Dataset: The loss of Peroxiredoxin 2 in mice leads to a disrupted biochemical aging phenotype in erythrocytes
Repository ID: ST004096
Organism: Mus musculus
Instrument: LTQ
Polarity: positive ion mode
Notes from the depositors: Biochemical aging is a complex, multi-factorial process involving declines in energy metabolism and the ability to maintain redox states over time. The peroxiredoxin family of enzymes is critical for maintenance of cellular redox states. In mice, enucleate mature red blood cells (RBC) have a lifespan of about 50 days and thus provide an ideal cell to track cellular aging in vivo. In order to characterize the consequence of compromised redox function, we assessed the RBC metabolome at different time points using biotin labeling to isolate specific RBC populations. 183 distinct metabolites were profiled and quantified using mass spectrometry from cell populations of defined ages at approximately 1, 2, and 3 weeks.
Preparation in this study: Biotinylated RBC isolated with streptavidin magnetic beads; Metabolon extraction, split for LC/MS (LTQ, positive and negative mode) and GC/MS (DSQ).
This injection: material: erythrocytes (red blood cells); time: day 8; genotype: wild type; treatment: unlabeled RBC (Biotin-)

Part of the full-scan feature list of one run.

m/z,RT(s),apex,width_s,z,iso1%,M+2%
499.2,368,1.9e4,6,-,-,-
242.1,368,1.9e4,9,-,-,-
592.5,368,1.8e4,4,-,-,-
366.3,368,1.7e4,6,-,-,-
520.4,368,1.7e4,6,-,-,-
741.0,368,1.6e4,5,-,-,-
263.1,368,1.6e4,4,-,-,-
534.5,368,1.4e4,5,-,-,-
664.1,368,1.2e4,4,-,-,-
474.2,368,1.0e4,4,-,-,-
234.0,368,6.6e4,32,-,-,-
192.0,368,4.0e4,17,-,-,-
322.2,368,3.8e4,2,-,-,-
336.9,368,3.6e4,14,-,-,-
377.3,368,3.5e4,7,-,-,-
212.9,368,3.4e4,4,-,-,-
428.1,368,3.3e4,7,-,-,-
103.2,368,3.2e4,30,-,-,-
240.1,368,3.0e4,15,-,-,-
345.3,368,2.9e4,10,-,-,-
189.0,368,2.8e4,18,-,-,-
285.2,368,2.6e4,6,-,-,-
298.2,368,2.5e4,8,-,-,-
308.9,368,2.3e4,9,-,-,-
529.2,368,2.2e4,2,-,-,-
641.1,368,2.1e4,6,-,-,-
712.3,368,2.0e4,4,-,-,-
524.9,368,1.6e4,4,-,-,-
393.2,369,4.1e4,9,-,-,-
220.0,369,3.6e4,25,-,-,-
331.9,369,3.2e4,5,-,-,-
640.2,369,2.9e4,6,-,-,-
836.2,369,2.4e4,4,-,-,-
740.7,369,2.1e4,5,-,-,-
673.0,369,1.7e4,7,-,-,-
543.4,369,1.6e4,4,-,-,-
373.2,369,1.5e4,7,-,-,-
280.1,369,4.7e4,26,-,-,-
874.4,369,3.9e4,8,-,-,-
818.5,369,3.8e4,5,-,-,-
467.3,369,3.8e4,3,-,-,-
653.8,369,3.7e4,5,1,51,-
700.9,369,3.6e4,4,1,55,-
722.2,369,3.3e4,9,1,62,-
323.1,369,3.2e4,7,-,-,-
614.1,369,2.6e4,11,-,-,-
232.9,369,2.5e4,8,-,-,-
827.2,369,2.4e4,3,-,-,-
719.4,369,2.0e4,4,-,-,-
704.1,369,1.9e4,4,-,-,-
517.4,369,1.7e4,2,-,-,-
458.9,369,1.6e4,3,-,-,-
370.2,369,1.6e4,9,-,-,-
371.3,369,1.6e4,8,-,-,-
460.5,369,1.5e4,4,-,-,-
821.9,369,1.1e4,4,-,-,-
593.6,370,6.5e4,3,1,60,-
876.5,370,5.7e4,8,-,-,-
615.3,370,4.8e4,3,-,-,-
810.8,370,4.5e4,4,-,-,-
405.6,370,3.8e4,7,-,-,-
885.9,370,3.3e4,2,-,-,-
510.1,370,3.2e4,2,-,-,-
415.3,370,3.1e4,9,-,-,-
850.6,370,3.0e4,6,-,-,-
318.1,370,2.8e4,7,-,-,-
489.3,370,2.8e4,9,-,-,-
236.1,370,2.6e4,11,-,-,-
256.1,370,2.6e4,23,-,-,-
574.1,370,2.5e4,6,-,-,-
710.5,370,2.5e4,5,-,-,-
376.2,370,2.4e4,11,-,-,-
678.5,370,2.3e4,3,-,-,-
494.3,370,2.2e4,10,-,-,-
564.4,370,2.1e4,2,-,-,-
340.4,370,2.1e4,10,-,-,-
777.3,370,2.1e4,3,-,-,-
569.2,370,2.0e4,6,-,-,-
379.4,370,1.9e4,8,-,-,-
910.4,370,1.9e4,5,-,-,-
680.3,370,1.7e4,5,-,-,-
746.2,370,1.6e4,5,-,-,-
841.4,370,1.6e4,2,-,-,-
252.1,370,1.4e4,5,-,-,-
609.0,370,1.3e4,4,-,-,-
635.1,370,1.3e4,2,-,-,-
764.4,370,1.3e4,4,-,-,-
822.5,370,1.2e4,2,-,-,-
312.3,370,7.3e4,2,-,-,-
436.1,370,6.6e4,3,-,-,-
483.1,370,6.4e4,2,-,-,-
429.3,370,5.7e4,4,-,-,-
404.7,370,5.1e4,4,-,-,-
212.1,370,5.1e4,25,-,-,-
595.9,370,5.1e4,3,1,40,-
450.0,370,3.9e4,15,-,-,-
572.1,370,3.7e4,3,1,59,-
313.2,370,3.3e4,5,-,-,-
623.2,370,3.3e4,5,-,-,-
336.4,370,3.1e4,9,-,-,-
554.3,370,3.1e4,3,1,55,-
414.1,370,3.0e4,4,-,-,-
508.2,370,2.7e4,5,-,-,-
542.3,370,2.6e4,13,-,-,-
864.5,370,2.5e4,3,-,-,-
556.2,370,2.4e4,4,-,-,-
481.2,370,2.3e4,10,-,-,-
675.5,370,2.2e4,2,-,-,-
737.6,370,2.2e4,2,-,-,-
644.3,370,2.2e4,6,-,-,-
311.2,370,2.1e4,11,-,-,-
509.2,370,2.1e4,9,-,-,-
879.5,370,2.0e4,9,-,-,-
778.5,370,1.8e4,6,-,-,-
363.2,370,1.8e4,17,-,-,-
282.2,370,1.5e4,3,-,-,-
553.4,370,1.5e4,5,-,-,-
600.4,370,1.5e4,9,-,-,-
535.4,370,1.5e4,9,-,-,-
767.3,370,1.4e4,5,-,-,-
369.3,370,1.3e4,4,-,-,-
413.1,370,6.4e4,4,-,-,-
571.4,370,4.9e4,3,-,-,-
861.4,370,3.9e4,9,-,-,-
613.2,370,3.6e4,4,-,-,-
400.4,370,3.5e4,4,-,-,-
674.2,370,2.6e4,3,-,-,-
219.0,370,2.5e4,7,-,-,-
387.8,370,2.5e4,4,-,-,-
560.1,370,2.1e4,2,-,-,-
913.9,370,1.9e4,8,-,-,-
532.3,370,1.9e4,6,-,-,-
452.2,370,1.6e4,4,-,-,-
621.2,370,1.2e4,4,-,-,-
200.1,371,6.7e4,9,-,-,-
549.3,371,6.5e4,3,-,-,-
306.0,371,3.6e4,5,-,-,-
383.4,371,3.5e4,8,-,-,-
294.2,371,3.4e4,4,-,-,-
191.1,371,3.1e4,13,-,-,-
449.4,371,2.6e4,8,-,-,-
451.1,371,2.5e4,13,-,-,-
514.1,371,2.4e4,6,-,-,-
162.3,371,2.2e4,6,-,-,-
320.1,371,2.2e4,9,-,-,-
475.4,371,2.1e4,3,-,-,-
776.1,371,2.1e4,3,-,-,-
552.4,371,1.5e4,7,-,-,-
350.3,371,1.2e4,6,-,-,-
304.0,371,4.6e4,13,-,-,-
550.1,371,4.2e4,4,-,-,-
437.4,371,2.9e4,3,-,-,-
239.2,371,2.6e4,23,-,-,-
866.4,371,2.5e4,4,-,-,-
884.3,371,2.4e4,7,-,-,-
561.3,371,2.3e4,5,-,-,-
527.4,372,7.5e4,2,-,-,-
864.0,372,3.9e4,2,-,-,-
608.0,372,3.4e4,9,-,-,-
700.4,372,3.2e4,2,-,-,-
364.4,372,3.0e4,4,-,-,-
506.2,372,2.5e4,8,-,-,-
290.1,372,2.2e4,7,-,-,-
283.1,372,2.2e4,22,-,-,-
789.5,372,2.2e4,6,-,-,-
368.3,372,2.0e4,3,-,-,-
694.9,372,1.8e4,4,-,-,-
104.2,372,1.8e4,53,-,-,-
869.6,372,1.8e4,5,-,-,-
538.6,372,1.6e4,3,-,-,-
930.4,372,1.4e4,3,-,-,-
645.8,372,1.3e4,2,-,-,-
899.4,372,1.3e4,3,-,-,-
660.3,372,1.3e4,7,-,-,-
768.3,372,1.3e4,3,-,-,-
783.7,372,1.2e4,2,-,-,-
927.6,372,1.1e4,3,-,-,-
224.0,372,7.3e4,17,-,-,-
164.1,372,7.3e4,12,-,-,-
304.6,372,7.1e4,5,-,-,-
797.4,372,4.4e4,2,-,-,-
442.3,372,4.3e4,8,-,-,-
833.5,372,4.0e4,4,-,-,-
544.2,372,3.4e4,4,1,51,-
406.3,372,3.3e4,2,-,-,-
772.4,372,3.2e4,5,-,-,-
533.2,372,3.0e4,4,-,-,-
293.1,372,2.9e4,4,-,-,-
837.3,372,2.6e4,5,-,-,-
510.3,372,2.6e4,3,-,-,-
334.2,372,2.5e4,3,-,-,-
716.2,372,2.1e4,3,-,-,-
380.2,372,2.0e4,10,-,-,-
679.5,372,2.0e4,2,-,-,-
277.1,372,2.0e4,13,-,-,-
457.2,372,1.8e4,4,-,-,-
123.2,372,1.3e4,3,-,-,-
862.2,372,7.3e4,4,1,42,-
859.1,372,4.1e4,4,-,-,-
649.1,372,3.3e4,4,-,-,-
